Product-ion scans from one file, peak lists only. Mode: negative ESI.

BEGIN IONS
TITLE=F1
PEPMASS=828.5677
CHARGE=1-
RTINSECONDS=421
828.5670 100
707.7881 8
539.2657 8
377.2105 13
288.2935 93
241.2176 88
241.0124 67
157.0605 7
152.9960 35
99.9946 6
96.9696 13
78.9588 13
65.9454 7
END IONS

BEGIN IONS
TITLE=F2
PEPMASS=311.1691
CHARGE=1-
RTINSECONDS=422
311.1692 100
257.2262 1
183.0124 3
174.1812 1
118.9150 1
86.8732 1
74.0958 1
END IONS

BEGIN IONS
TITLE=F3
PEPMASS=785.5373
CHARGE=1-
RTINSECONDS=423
418.2746 9
307.2650 32
295.2645 43
293.2487 100
282.2540 16
281.2485 97
279.2325 47
267.2339 41
96.9696 55
78.9587 18
END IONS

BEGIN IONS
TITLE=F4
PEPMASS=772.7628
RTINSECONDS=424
576.8063 14
478.8289 43
460.8168 17
442.8096 47
424.8006 16
282.2517 55
281.2498 76
280.2371 64
279.2336 100
233.0275 12
228.2071 10
152.9953 15
END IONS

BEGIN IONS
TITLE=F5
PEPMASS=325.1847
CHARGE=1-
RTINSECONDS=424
325.1847 100
183.0122 1
END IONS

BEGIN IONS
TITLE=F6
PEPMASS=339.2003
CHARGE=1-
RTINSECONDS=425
339.2003 100
306.9422 3
113.8671 3
104.0130 3
END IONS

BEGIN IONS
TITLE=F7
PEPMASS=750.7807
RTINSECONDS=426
690.5148 11
456.8482 100
438.8323 21
420.8240 37
354.1176 10
339.1245 10
216.9296 13
118.0660 10
96.9696 20
END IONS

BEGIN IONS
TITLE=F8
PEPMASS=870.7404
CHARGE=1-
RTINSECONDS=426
853.4915 100
752.2585 83
628.3439 80
576.8036 98
522.5721 76
442.8085 83
349.7619 88
348.0891 89
102.9158 71
63.0086 65
END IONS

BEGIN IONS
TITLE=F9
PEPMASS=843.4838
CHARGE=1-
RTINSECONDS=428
797.7495 7
746.1642 7
746.0192 7
745.5066 60
652.0956 7
533.1307 8
306.1278 6
281.2491 100
253.2175 47
225.9090 6
96.9598 12
82.0786 6
END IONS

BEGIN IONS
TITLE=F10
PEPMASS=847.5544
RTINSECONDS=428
847.5443 100
542.5363 22
450.4198 21
442.2950 20
333.2812 31
331.2654 32
309.2809 31
281.2486 34
241.0130 28
94.8747 16
81.9669 20
END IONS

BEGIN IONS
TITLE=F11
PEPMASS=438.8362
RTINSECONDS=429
300.8675 39
242.4095 16
96.9696 100
91.3170 35
66.3440 14
64.5700 13
62.8556 12
59.5227 13
59.0414 16
END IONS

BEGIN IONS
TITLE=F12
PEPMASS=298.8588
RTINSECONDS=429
298.8608 94
182.1816 89
174.1153 100
71.8995 82
50.0406 75
END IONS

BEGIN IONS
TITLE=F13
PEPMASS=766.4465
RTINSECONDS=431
668.4683 18
436.7984 3
380.2222 10
362.2094 3
305.2490 100
96.9696 5
END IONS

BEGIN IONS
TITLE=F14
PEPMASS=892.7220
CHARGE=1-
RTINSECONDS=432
775.1997 89
557.5518 77
536.3470 78
302.7088 83
299.2295 82
281.2496 100
118.0502 67
87.9586 65
END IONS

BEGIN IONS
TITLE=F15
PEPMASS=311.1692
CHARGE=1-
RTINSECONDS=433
311.1689 100
223.9435 1
183.0133 3
END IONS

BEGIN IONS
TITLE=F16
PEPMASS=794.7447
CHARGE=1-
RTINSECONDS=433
679.7884 58
573.9922 53
544.7520 64
303.2311 53
160.8237 44
102.1386 50
96.9699 100
91.9290 50
83.9492 46
END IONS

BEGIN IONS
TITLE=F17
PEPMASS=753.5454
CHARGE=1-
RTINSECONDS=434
666.5116 17
527.9749 10
398.0116 10
395.2229 12
377.2077 36
373.8064 10
288.2924 44
241.2177 100
152.9963 49
107.9669 8
80.9650 9
78.9586 16
END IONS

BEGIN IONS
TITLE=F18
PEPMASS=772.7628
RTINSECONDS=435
281.2490 100
END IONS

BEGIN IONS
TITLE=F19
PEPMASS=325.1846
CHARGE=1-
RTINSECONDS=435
325.1846 100
183.0123 4
103.1153 1
87.9264 1
END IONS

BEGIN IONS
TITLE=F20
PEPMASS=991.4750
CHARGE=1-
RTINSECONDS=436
773.5391 45
281.2490 100
198.1422 3
116.4674 3
END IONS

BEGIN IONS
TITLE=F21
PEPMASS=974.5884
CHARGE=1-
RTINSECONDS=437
905.5149 6
555.7029 5
542.9069 5
432.2314 5
284.0621 5
227.1178 5
208.0574 4
157.1105 5
123.0234 4
96.9697 100
78.9588 38
END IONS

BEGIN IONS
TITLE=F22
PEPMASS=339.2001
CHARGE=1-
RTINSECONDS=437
339.2003 100
261.1199 2
116.1463 3
107.9458 2
62.0127 2
END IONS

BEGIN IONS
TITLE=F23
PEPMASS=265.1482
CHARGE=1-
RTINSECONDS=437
265.1482 100
96.9602 26
91.3237 3
75.9871 1
END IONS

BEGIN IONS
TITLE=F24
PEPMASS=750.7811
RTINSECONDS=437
633.2061 11
456.8482 100
438.8352 37
420.8238 41
329.9047 11
255.2325 14
237.8162 10
227.2016 21
216.9280 16
176.9365 18
96.0595 10
END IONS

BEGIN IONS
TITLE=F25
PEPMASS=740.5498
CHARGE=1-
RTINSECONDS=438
740.5492 24
288.2930 100
241.2175 44
171.0068 3
152.9962 9
END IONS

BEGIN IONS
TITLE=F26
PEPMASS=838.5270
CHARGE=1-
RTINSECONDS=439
740.5497 45
288.2929 100
241.2173 42
152.9957 7
96.9602 10
END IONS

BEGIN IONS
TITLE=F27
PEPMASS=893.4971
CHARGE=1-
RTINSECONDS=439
773.5379 23
281.2489 100
114.3272 3
90.4976 4
88.3843 4
82.7313 3
68.4150 4
END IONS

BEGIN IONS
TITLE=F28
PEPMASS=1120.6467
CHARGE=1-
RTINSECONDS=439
1120.6378 6
727.3372 6
689.1090 6
533.5546 6
433.9892 7
367.8755 6
213.9422 5
96.9696 100
78.9586 39
END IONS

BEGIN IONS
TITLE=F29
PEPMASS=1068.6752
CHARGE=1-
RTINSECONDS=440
1055.7369 54
1022.6518 100
700.1744 50
640.0399 58
542.1537 55
439.0154 52
261.0807 49
196.8457 46
191.9772 52
190.9812 41
179.0562 54
163.8526 43
89.0240 72
END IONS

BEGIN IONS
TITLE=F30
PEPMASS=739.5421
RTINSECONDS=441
739.5416 9
377.2074 4
288.2929 100
287.2869 36
241.2176 55
152.9961 13
78.9589 4
END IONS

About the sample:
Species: Homo sapiens
MS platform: Thermo Q Exactive Orbitrap
Study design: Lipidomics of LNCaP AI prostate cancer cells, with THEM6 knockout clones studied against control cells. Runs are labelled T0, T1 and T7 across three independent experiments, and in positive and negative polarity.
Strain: LNCaP AI
Material: LNCaP AI cells
Method: negative polarity, reversed-phase C18
Extract: butanol-methanol (1:1)
This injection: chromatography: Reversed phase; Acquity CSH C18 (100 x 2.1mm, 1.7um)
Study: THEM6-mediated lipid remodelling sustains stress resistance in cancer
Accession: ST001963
